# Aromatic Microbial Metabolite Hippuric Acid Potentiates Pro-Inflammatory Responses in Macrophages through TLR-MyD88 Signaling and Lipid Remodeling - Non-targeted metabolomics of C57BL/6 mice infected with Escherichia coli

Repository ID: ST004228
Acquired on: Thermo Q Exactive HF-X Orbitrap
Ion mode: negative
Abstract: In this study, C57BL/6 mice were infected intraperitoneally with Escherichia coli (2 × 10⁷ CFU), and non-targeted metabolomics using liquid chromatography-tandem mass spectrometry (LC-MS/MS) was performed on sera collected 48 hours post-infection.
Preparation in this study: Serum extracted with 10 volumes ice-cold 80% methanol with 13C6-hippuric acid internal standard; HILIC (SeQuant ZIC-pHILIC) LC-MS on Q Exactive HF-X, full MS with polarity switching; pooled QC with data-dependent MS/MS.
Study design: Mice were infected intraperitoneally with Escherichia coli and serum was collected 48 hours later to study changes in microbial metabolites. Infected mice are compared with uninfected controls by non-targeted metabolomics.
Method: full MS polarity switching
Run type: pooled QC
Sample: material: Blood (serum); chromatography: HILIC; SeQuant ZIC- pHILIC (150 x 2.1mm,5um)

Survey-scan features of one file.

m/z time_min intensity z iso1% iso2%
165.0404 7.46 4.2e6 1 4 -
287.0522 7.46 1.9e6 1 11 -
72.9431 7.46 1.8e6 - - -
120.0698 7.46 8.5e5 - - -
150.0326 7.46 6.1e5 - - -
152.9958 7.46 5.0e5 - - -
162.8424 7.46 4.7e5 - - -
164.8395 7.46 4.6e5 - - -
290.0882 7.46 3.8e5 - - -
144.0302 7.46 2.8e5 - - -
360.0494 7.46 2.6e5 - - -
100.9710 7.46 2.5e5 - - -
80.9748 7.46 2.2e5 - - -
145.0506 7.46 2.2e5 - - -
78.9590 7.46 2.1e5 - - -
313.0568 7.48 3.7e5 - - -
74.9401 7.48 3.4e5 - - -
115.0593 7.48 2.4e5 - - -
226.0125 7.50 5.7e5 - - -
346.1620 7.50 5.1e5 1 16 -
98.9740 7.50 4.7e5 - - -
191.0561 7.50 2.1e5 - - -
129.0193 7.52 3.3e6 - - -
91.0221 7.52 3.1e6 - - -
239.0038 7.52 2.4e6 1 4 3
101.0608 7.52 2.2e6 - - -
179.0561 7.52 1.1e6 1 8 -
135.8946 7.52 5.9e5 - - -
238.0074 7.52 5.0e5 - - -
230.1035 7.52 4.6e5 - - -
132.9001 7.52 3.0e5 - - -
216.0877 7.52 2.6e5 - - -
197.8080 7.52 2.5e5 - - -
207.0511 7.52 2.5e5 - - -
191.0198 7.53 3.6e6 - - -
316.9810 7.53 1.8e6 - - -
136.8916 7.53 1.8e6 - - -
147.0299 7.53 1.7e6 - - -
334.9918 7.53 1.4e6 - - -
279.0531 7.53 1.2e6 - - -
87.0088 7.53 1.1e6 - - -
315.9846 7.53 4.8e5 - - -
308.9953 7.53 4.6e5 - - -
394.9584 7.53 3.7e5 - - -
112.9879 7.53 3.1e5 - - -
333.9954 7.53 3.1e5 - - -
278.0567 7.53 3.0e5 - - -
84.0091 7.55 1.8e6 - - -
87.0451 7.55 1.7e6 - - -
145.0142 7.55 5.2e5 - - -
323.0792 7.55 3.8e5 - - -
327.0570 7.55 3.1e5 - - -
254.8823 7.55 2.1e5 - - -
89.0245 7.57 2.1e6 - - -
211.0014 7.57 1.4e6 1 5 -
277.0864 7.57 5.0e5 - - -
272.9441 7.57 3.2e5 - - -
303.0583 7.59 7.9e5 - - -
270.9461 7.59 3.1e5 - - -
379.0300 7.59 2.8e5 - - -
272.8834 7.59 2.1e5 - - -
138.0196 7.61 3.2e6 - - -
101.0608 7.61 2.2e6 - - -
149.0455 7.61 1.3e6 1 5 -
224.9797 7.61 2.9e5 - - -
139.9845 7.61 2.8e5 - - -
168.0180 7.63 1.5e6 - - -
378.1093 7.63 2.9e5 - - -
84.0091 7.65 1.8e6 - - -
76.9701 7.65 1.2e6 - - -
124.0152 7.65 7.0e5 - - -
168.0776 7.65 6.6e5 - - -
190.0510 7.65 2.5e5 - - -
166.0512 7.65 2.4e5 - - -
167.0127 7.65 2.0e5 - - -
357.0317 7.67 1.9e6 1 12 -
95.9802 7.67 9.4e5 - - -
215.0329 7.68 2.1e6 1 7 -
171.1391 7.68 1.4e6 - - -
202.9979 7.68 2.3e5 - - -
138.0197 7.70 3.8e6 - - -
115.0764 7.70 2.5e6 - - -
168.0181 7.70 2.1e6 - - -
89.0245 7.70 2.0e6 - - -
75.0088 7.70 1.3e6 - - -
336.0470 7.70 1.0e6 - - -
189.0031 7.70 5.4e5 - - -
173.0820 7.70 3.9e5 - - -
359.0987 7.70 3.7e5 1 20 -
83.7634 7.70 3.2e5 - - -
266.9466 7.70 2.8e5 - - -
91.0221 7.72 4.2e6 1 3 -
143.1078 7.72 3.0e6 - - -
101.0244 7.72 1.6e6 1 5 -
187.1089 7.72 6.8e5 1 8 -
166.0135 7.72 5.3e5 - - -
83.7642 7.72 2.5e5 - - -
101.0608 7.74 2.3e6 - - -
217.0299 7.74 7.2e5 1 7 -
167.0265 7.74 4.2e5 - - -
185.0126 7.74 2.9e5 - - -
328.1265 7.74 2.0e5 - - -
215.0330 7.76 2.1e6 - - -
129.0921 7.76 1.3e6 - - -
240.0516 7.76 8.3e5 1 11 -
245.1144 7.76 6.7e5 1 12 -
165.0195 7.76 6.1e5 1 12 80
167.0397 7.76 2.5e5 - - -
222.0985 7.78 3.0e6 1 10 -
231.1550 7.78 2.2e6 1 7 -
84.0091 7.78 1.8e6 - - -
168.0182 7.78 1.4e6 - - -
359.0484 7.78 1.3e6 - - -
160.0980 7.78 4.4e5 - - -
91.0221 7.80 4.1e6 - - -
157.1234 7.80 3.0e6 - - -
121.0295 7.80 2.4e6 - - -
179.0562 7.80 1.3e6 - - -
174.9567 7.80 8.5e5 - - -
377.0590 7.80 4.7e5 - - -
146.0823 7.80 3.4e5 - - -
196.0747 7.80 3.3e5 - - -
205.1312 7.80 2.3e5 - - -
135.0299 7.81 1.7e6 - - -
152.1200 7.81 2.2e5 - - -
413.0720 7.81 2.2e5 - - -
147.0299 7.83 1.8e6 - - -
195.0510 7.83 6.9e5 - - -
341.1719 7.83 5.2e5 1 17 -
154.0180 7.83 4.5e5 - - -
220.1193 7.83 2.5e5 - - -
245.0433 7.85 3.4e6 1 7 -
238.0255 7.85 3.6e5 - - -
158.1187 7.85 3.6e5 - - -
196.0650 7.85 2.7e5 - - -
350.2285 7.85 2.4e5 - - -
202.0487 7.87 3.5e5 - - -
159.0775 7.87 2.8e5 - - -
286.9121 7.87 2.7e5 - - -
272.0545 7.87 2.1e5 - - -
138.0197 7.89 3.5e6 - - -
114.0309 7.89 1.6e6 - - -
354.0322 7.89 7.9e5 1 8 -
383.1228 7.89 7.7e5 1 22 -
189.0906 7.89 3.1e5 - - -
163.0401 7.89 2.8e5 - - -
191.0199 7.91 3.1e6 - - -
147.0299 7.91 2.5e6 - - -
116.9285 7.91 1.1e6 - - -
391.1549 7.91 9.7e5 1 21 30
193.0134 7.91 9.0e5 - - -
338.1110 7.91 6.8e5 1 14 -
160.0615 7.91 3.0e5 - - -
156.9461 7.91 2.4e5 - - -
372.9710 7.91 2.2e5 - - -
84.0091 7.93 1.9e6 - - -
140.0717 7.93 2.6e5 - - -
116.0353 7.93 2.3e5 - - -
171.0663 7.93 2.2e5 - - -
360.0929 7.95 7.5e5 1 16 -
164.0388 7.95 7.0e5 - - -
158.0337 7.95 3.5e5 - - -
195.0448 7.95 2.3e5 - - -
143.1077 7.96 2.7e6 - - -
97.0043 7.96 1.1e6 - - -
114.0309 7.98 1.6e6 - - -
315.0811 7.98 1.1e6 1 10 -
363.0798 7.98 6.5e5 1 13 -
299.0249 8.00 1.5e6 1 4 4
337.0630 8.00 1.4e6 1 11 -
376.0060 8.00 4.3e5 - - -
548.1513 8.00 2.9e5 - - -
156.9461 8.00 2.8e5 - - -
177.0405 8.00 2.3e5 - - -
101.0608 8.02 2.3e6 - - -
377.0024 8.02 1.7e6 1 11 6
385.1163 8.02 1.6e6 1 12 -
173.0932 8.02 1.4e6 - - -
116.9285 8.02 1.3e6 - - -
368.1248 8.02 1.3e6 1 10 -
395.0128 8.02 5.8e5 1 11 -
399.0955 8.02 5.8e5 1 10 -
298.0286 8.02 3.9e5 - - -
384.1200 8.02 3.5e5 - - -
258.9212 8.02 2.6e5 - - -
274.1048 8.02 2.3e5 - - -
96.9698 8.04 3.0e6 - - -
115.0764 8.04 2.4e6 - - -
363.0232 8.04 1.5e6 1 8 -
98.9668 8.04 1.1e6 - - -
336.8987 8.04 5.9e5 - - -
371.1370 8.04 4.2e5 - - -
285.0618 8.04 3.8e5 1 13 -
195.0468 8.04 3.1e5 - - -
454.9799 8.04 3.1e5 - - -
441.0006 8.04 2.8e5 - - -
191.0199 8.06 3.7e6 - - -
165.0406 8.06 2.2e6 - - -
172.9580 8.08 2.2e6 - - -
76.9701 8.08 1.3e6 - - -
